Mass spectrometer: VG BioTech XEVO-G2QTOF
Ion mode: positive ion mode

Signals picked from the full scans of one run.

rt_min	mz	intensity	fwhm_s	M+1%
4.05	195.064	6.0e2	12	-
4.05	492.195	4.7e2	9	-
4.05	610.293	4.2e2	15	-
4.05	207.062	2.5e2	7	-
4.05	163.113	2.0e2	17	-
4.06	491.297	4.0e2	10	43
4.06	325.112	3.1e2	4	-
4.06	213.148	2.6e2	10	-
4.06	451.253	1.7e2	29	-
4.08	133.100	6.3e2	9	-
4.08	517.245	6.1e2	6	-
4.08	173.133	4.2e2	8	-
4.08	123.116	3.8e2	15	-
4.08	265.150	3.2e2	14	-
4.08	684.260	2.7e2	13	-
4.08	125.095	2.4e2	12	-
4.08	848.289	2.2e2	4	-
4.08	469.243	2.1e2	9	-
4.08	449.213	2.0e2	4	-
4.08	541.362	1.8e2	12	-
4.08	549.210	1.6e2	10	-
4.10	319.189	6.9e2	8	-
4.10	253.143	6.3e2	6	-
4.10	423.294	5.8e2	10	-
4.10	283.170	5.6e2	9	-
4.10	235.131	3.8e2	10	-
4.10	541.197	3.1e2	9	-
4.10	165.125	2.1e2	8	-
4.10	485.225	2.1e2	16	-
4.10	110.020	1.7e2	10	-
4.10	153.089	1.6e2	14	-
4.15	158.960	5.3e2	20	-
4.15	754.347	4.6e2	16	-
4.15	182.189	4.4e2	9	-
4.15	658.285	3.9e2	11	-
4.15	499.217	2.4e2	9	-
4.15	340.105	1.6e2	12	-
4.17	197.117	7.2e2	11	-
4.17	201.168	3.0e2	14	-
4.19	588.264	6.0e2	10	-
4.19	702.263	2.8e2	5	-
4.19	129.053	2.2e2	10	-
4.21	211.170	4.8e2	5	-
4.21	85.028	2.8e2	9	-
4.21	638.277	1.8e2	15	-
4.23	559.211	6.1e2	12	-
4.23	665.217	2.2e2	12	-
4.23	158.004	1.6e2	12	-
4.28	501.245	5.2e2	9	-
4.28	387.200	5.1e2	9	-
4.28	135.116	3.6e2	6	-
4.28	119.086	2.8e2	9	-
4.28	443.311	2.8e2	11	-
4.28	519.250	2.5e2	9	-
4.28	468.232	1.6e2	8	-
4.30	503.256	7.9e2	8	-
4.30	151.112	6.8e2	9	-
4.30	254.157	5.2e2	8	-
4.30	390.291	5.1e2	5	-
4.30	287.128	5.0e2	11	-
4.30	457.301	3.1e2	10	-
4.30	301.213	2.5e2	12	-
4.30	1169.395	2.5e2	8	-
4.30	639.381	2.3e2	12	-
4.30	591.280	2.0e2	11	-
4.30	186.955	1.6e2	13	-
4.32	611.292	7.1e2	9	-
4.32	590.289	4.2e2	19	-
4.32	183.065	3.9e2	8	-
4.32	203.177	3.5e2	21	-
4.32	471.274	2.6e2	13	-
4.32	130.966	2.5e2	16	-
4.32	167.146	2.0e2	15	-
4.32	139.077	1.9e2	18	-
4.32	123.079	1.5e2	12	-
4.35	640.280	8.9e2	18	-
4.35	475.222	8.8e2	7	19
4.35	485.250	7.2e2	28	-
4.35	590.267	4.0e2	16	-
4.35	251.162	1.9e2	21	-
4.35	199.143	1.8e2	9	-
4.36	585.236	7.9e2	7	20
4.36	330.134	4.7e2	12	-
4.36	205.068	4.3e2	7	-
4.36	585.334	3.8e2	9	-
4.36	149.132	3.7e2	21	-
4.36	159.118	2.5e2	16	-
4.36	135.079	1.7e2	13	-
4.36	425.311	1.5e2	14	-
4.41	285.185	5.9e2	11	-
4.41	158.002	4.0e2	12	-
4.41	544.223	3.8e2	10	-
4.41	344.147	3.3e2	13	-
4.41	145.100	2.5e2	7	-
4.41	315.145	2.4e2	12	-
4.41	622.353	2.4e2	14	-
4.41	141.092	2.1e2	7	-
4.41	155.106	1.8e2	13	-
4.42	257.188	9.0e2	8	-
4.42	267.171	4.9e2	18	-
4.42	397.226	2.5e2	6	-
4.42	109.029	1.8e2	16	-
4.45	416.267	8.8e2	10	-
4.45	195.066	6.3e2	13	-
4.45	963.279	6.2e2	12	-
4.45	235.171	6.2e2	22	-
4.45	151.074	2.9e2	19	-
4.45	455.205	2.2e2	12	-
4.45	130.007	2.0e2	10	-
4.45	559.274	1.8e2	12	-
4.45	161.129	1.4e2	11	-
4.47	622.268	8.8e2	20	-
4.47	416.260	7.5e2	8	-
4.47	455.282	4.3e2	11	-
4.47	251.123	2.2e2	9	-
4.47	735.312	1.9e2	9	-
4.48	439.283	5.6e2	12	34
4.48	487.270	4.1e2	30	-
4.48	181.121	2.1e2	24	-
4.50	707.366	4.9e2	14	-
4.50	111.020	2.9e2	50	-
4.50	565.218	2.8e2	26	59
4.50	381.133	2.3e2	31	-
4.54	589.259	4.1e2	16	-
4.54	406.206	2.0e2	14	-
4.56	1110.565	3.1e2	9	-
4.59	167.072	8.6e2	9	-
4.59	158.004	2.1e2	16	-
4.62	283.166	5.4e2	11	-
4.62	451.254	3.8e2	11	-
4.62	299.163	1.6e2	13	-
4.67	465.226	2.3e2	24	-
4.70	585.339	8.7e2	12	-
4.70	305.246	6.7e2	5	-
4.70	365.140	6.6e2	12	-
4.70	501.249	4.7e2	6	-
4.70	143.070	3.6e2	18	-
4.70	239.179	3.2e2	12	-
4.72	719.322	7.0e2	9	-
4.72	147.117	5.8e2	25	-
4.72	568.239	4.7e2	6	-
4.72	643.276	3.8e2	13	-
4.72	207.138	3.7e2	9	-
4.72	335.224	2.2e2	9	-
4.72	539.274	2.1e2	7	-
4.75	207.064	7.0e2	19	-
4.75	487.267	6.3e2	15	-
4.75	173.132	5.3e2	19	-
4.75	642.269	4.5e2	18	-
4.75	163.150	2.5e2	9	-
4.79	311.240	8.4e2	12	-
4.79	123.116	4.8e2	12	-
4.79	265.160	4.6e2	12	-
4.79	604.253	4.5e2	21	-
4.79	187.098	4.3e2	13	-
4.79	95.086	2.1e2	9	-
4.79	163.113	1.9e2	15	-
4.82	122.027	8.5e2	5	-
4.82	283.174	6.4e2	12	-
4.82	589.271	6.1e2	22	-
4.82	151.112	5.0e2	12	-
4.82	721.340	4.4e2	18	-
4.82	123.080	4.1e2	9	-
4.82	151.073	2.9e2	32	-
4.82	554.251	2.3e2	18	-
4.84	1068.503	2.4e2	21	-
4.84	723.350	2.1e2	12	-
4.87	299.199	4.3e2	23	-
4.87	739.363	3.9e2	11	-
4.87	432.221	3.2e2	7	-
4.87	153.127	2.4e2	19	-
4.87	499.237	1.5e2	22	-
4.91	605.362	6.7e2	10	-
4.91	487.258	5.9e2	18	-
4.91	207.136	5.4e2	9	-
4.91	469.261	4.8e2	17	-
4.91	271.205	4.5e2	19	-
4.91	567.325	2.0e2	7	-
4.94	269.192	7.2e2	14	-
4.94	281.226	7.0e2	14	-
4.94	547.206	6.1e2	15	-
4.94	367.128	6.0e2	6	-
4.94	485.253	5.6e2	18	-
4.94	504.274	5.2e2	21	-
4.94	864.312	4.0e2	11	-
4.94	403.261	2.1e2	20	-
4.97	251.179	9.0e2	15	-
4.97	585.348	8.6e2	9	-
4.97	285.217	7.5e2	21	-
4.97	567.203	2.1e2	15	-
4.97	85.028	1.8e2	25	-
4.97	97.064	1.7e2	12	-
4.99	1263.646	7.5e2	8	-
4.99	794.350	7.1e2	11	-
4.99	109.029	5.2e2	8	-
4.99	145.048	4.8e2	26	-
4.99	586.343	4.8e2	12	-
4.99	647.372	4.2e2	15	-
4.99	549.316	3.4e2	19	-
4.99	123.082	1.7e2	15	-
5.04	721.332	4.4e2	11	-
5.04	553.304	3.5e2	21	-
5.04	783.385	3.3e2	12	-
5.04	307.259	3.0e2	12	-
5.04	427.326	2.0e2	13	-
5.04	843.435	2.0e2	9	-
5.07	652.239	7.9e2	11	-
5.07	149.132	5.2e2	20	-
5.07	483.309	5.0e2	16	-
5.07	816.314	4.5e2	8	-
5.07	287.198	4.1e2	25	-
5.07	359.274	2.3e2	9	-
5.07	453.279	2.0e2	8	-
5.07	130.965	1.4e2	8	-
5.10	746.281	7.2e2	7	-
5.10	221.188	7.2e2	7	-
5.10	111.020	4.0e2	10	-
5.12	219.173	7.4e2	18	-
5.12	689.361	5.3e2	8	-
5.12	707.359	5.3e2	11	-
5.12	161.131	3.4e2	39	-
5.12	594.318	2.8e2	15	-
5.12	465.285	2.4e2	10	-
5.12	369.118	2.0e2	19	-
5.12	163.147	1.9e2	20	-
5.12	468.240	1.5e2	6	-
5.16	255.209	8.2e2	8	-
5.16	830.301	6.6e2	16	-
5.16	455.277	5.1e2	10	-
5.16	643.270	4.8e2	9	-
5.16	601.231	3.9e2	9	-
5.16	553.243	3.0e2	19	-
5.16	311.233	2.9e2	11	-
5.16	578.287	2.9e2	11	-
5.16	411.326	1.8e2	22	-
5.16	130.007	1.7e2	9	-
5.16	275.207	1.7e2	11	-
5.18	888.373	7.7e2	9	-
5.18	437.261	4.2e2	22	-
5.18	427.316	3.7e2	17	-
5.18	458.301	3.1e2	28	-
5.18	467.228	2.7e2	9	-
5.20	573.260	4.9e2	8	-
5.20	531.211	4.2e2	16	-
5.20	317.213	2.4e2	15	-
5.20	444.313	1.7e2	6	-
5.20	293.211	1.4e2	12	-
5.22	451.249	8.3e2	21	-
5.22	233.190	6.9e2	30	-
5.22	860.307	5.7e2	8	38
5.22	321.243	4.9e2	32	-
5.22	551.283	4.5e2	24	-
5.22	178.057	3.2e2	37	-
5.22	671.333	2.3e2	8	-
5.25	287.230	4.1e2	16	-
5.25	568.222	3.7e2	17	-
5.25	753.310	2.3e2	11	-
5.25	831.286	2.1e2	10	-
5.29	452.251	4.4e2	10	-
5.29	381.141	3.8e2	18	-
5.29	415.232	3.3e2	17	-
5.29	141.091	3.1e2	21	-
5.29	503.322	2.2e2	14	-
5.29	187.146	2.1e2	9	-
5.29	795.334	1.9e2	22	-
5.32	151.075	8.0e2	19	-
5.32	239.178	5.5e2	12	-
5.32	257.191	5.4e2	13	-
5.32	433.228	4.4e2	10	-
5.33	139.075	8.4e2	4	-
5.33	265.163	6.6e2	7	-
5.33	147.117	4.8e2	22	-
5.33	569.232	4.8e2	25	-
5.33	989.494	4.6e2	13	-
5.33	417.156	3.5e2	14	-
5.33	569.296	3.3e2	24	-
5.36	407.300	6.5e2	13	-
5.36	457.293	3.5e2	23	-
5.36	145.101	3.3e2	26	-
5.36	1130.431	2.7e2	20	-
5.36	552.253	2.0e2	9	-
5.41	1152.458	9.0e2	14	-
5.41	1067.493	8.2e2	12	-
5.41	1192.454	6.3e2	11	-
5.41	107.085	5.9e2	23	-
5.41	1183.954	5.5e2	11	-
5.41	1453.585	4.9e2	11	-
5.41	1493.063	4.6e2	12	-
5.41	751.306	4.1e2	17	-
5.41	95.085	4.1e2	15	-
5.41	1462.102	3.9e2	11	-
5.41	1144.454	3.7e2	12	-
5.41	1069.503	3.4e2	14	-
5.41	646.286	3.3e2	10	-
5.41	1194.462	3.2e2	11	-
5.41	1186.476	3.2e2	22	-
5.41	1153.504	3.0e2	11	-
5.41	413.205	2.8e2	11	-
5.41	151.111	2.7e2	16	-
5.44	1152.481	6.4e2	15	90
5.44	299.205	1.6e2	14	-
5.47	283.205	5.4e2	22	-
5.47	553.292	3.5e2	25	-
5.47	738.336	2.3e2	18	-
5.47	161.133	1.8e2	8	-
5.49	705.346	8.7e2	9	-
5.49	267.210	5.6e2	21	-
5.49	1108.515	4.3e2	11	-
5.49	109.063	2.4e2	15	-
5.49	247.168	2.1e2	17	-
5.54	159.115	3.6e2	15	-
5.54	618.266	3.5e2	17	-
5.54	639.182	2.6e2	17	-
5.57	259.207	8.8e2	9	-
5.57	199.147	1.8e2	9	-
5.59	505.262	4.2e2	5	-
5.59	319.228	3.1e2	11	-
5.59	470.249	2.6e2	6	-
5.61	551.236	7.8e2	4	-
5.61	305.246	6.3e2	12	-
5.61	209.154	2.7e2	14	-
5.61	195.064	1.9e2	10	-
5.63	594.243	9.0e2	6	-
5.63	435.244	6.5e2	13	-
5.63	229.179	5.8e2	12	-
5.63	221.188	4.5e2	9	-
5.63	869.341	3.8e2	5	-
5.63	499.253	3.3e2	14	-
5.63	231.175	3.2e2	31	-
5.67	109.027	7.2e2	8	-
5.67	269.227	7.2e2	7	-
5.67	471.271	6.9e2	7	-
5.67	145.051	4.8e2	7	-
5.67	485.314	3.7e2	9	-
5.67	595.299	3.2e2	18	-
5.67	285.186	2.6e2	10	-
5.67	437.271	2.6e2	15	-
5.67	233.193	2.5e2	11	-
5.70	453.259	8.8e2	22	-
5.70	1031.510	7.2e2	6	-
5.70	311.237	4.9e2	12	-
5.70	534.208	3.9e2	13	-
5.70	541.277	3.8e2	8	-
5.70	329.251	3.3e2	20	-
5.70	1069.483	2.1e2	23	-
5.70	235.167	2.1e2	20	-
5.70	123.116	1.7e2	21	-
5.72	231.051	7.1e2	23	-
5.72	281.151	7.1e2	11	-
5.72	431.222	6.2e2	11	-
5.72	827.418	4.4e2	12	-
5.72	207.067	3.2e2	17	-
5.72	143.070	3.1e2	7	-
5.72	590.274	2.7e2	20	-
5.72	303.121	2.3e2	15	-
5.75	187.097	7.1e2	7	-
5.80	305.248	8.8e2	11	-
5.80	365.144	5.2e2	20	-
5.80	267.173	4.8e2	17	-
5.80	109.101	3.9e2	23	-
5.80	149.132	3.9e2	7	-
5.80	147.116	3.5e2	14	-
5.80	440.284	3.5e2	20	-
5.80	153.127	2.3e2	28	-
5.82	1333.610	8.2e2	9	-
5.82	570.227	6.3e2	9	-
5.82	765.366	5.7e2	7	-
5.82	602.261	4.2e2	10	-
5.82	766.382	2.8e2	9	-
5.85	265.159	6.8e2	11	-
5.85	973.524	6.5e2	15	-
5.85	623.197	4.3e2	11	-
5.85	382.140	2.7e2	10	-
5.85	397.222	1.7e2	9	-
5.87	301.181	8.8e2	13	-
5.87	488.263	5.8e2	13	-
5.87	532.332	2.4e2	11	-
5.87	533.330	2.2e2	15	-
5.92	583.221	3.0e2	14	-
5.92	181.119	2.8e2	7	-
5.92	585.237	2.1e2	21	-
5.94	733.387	5.1e2	4	-
5.94	159.114	2.4e2	16	-
5.96	147.117	2.4e2	10	-
5.96	550.275	1.7e2	9	-
5.96	251.185	1.4e2	5	-
5.97	600.302	6.4e2	2	-
5.97	217.191	4.8e2	9	-
5.97	435.252	3.5e2	16	-
5.97	437.254	1.5e2	17	-
5.97	202.170	1.4e2	10	-
5.97	171.144	1.4e2	7	-
5.98	459.310	7.9e2	3	40
5.98	423.254	4.8e2	5	-
5.98	857.325	3.1e2	3	-
5.98	271.242	2.0e2	4	-
5.98	195.063	1.9e2	4	-
5.98	530.315	1.5e2	9	-
5.99	109.100	2.2e2	6	-
5.99	121.103	1.8e2	8	-
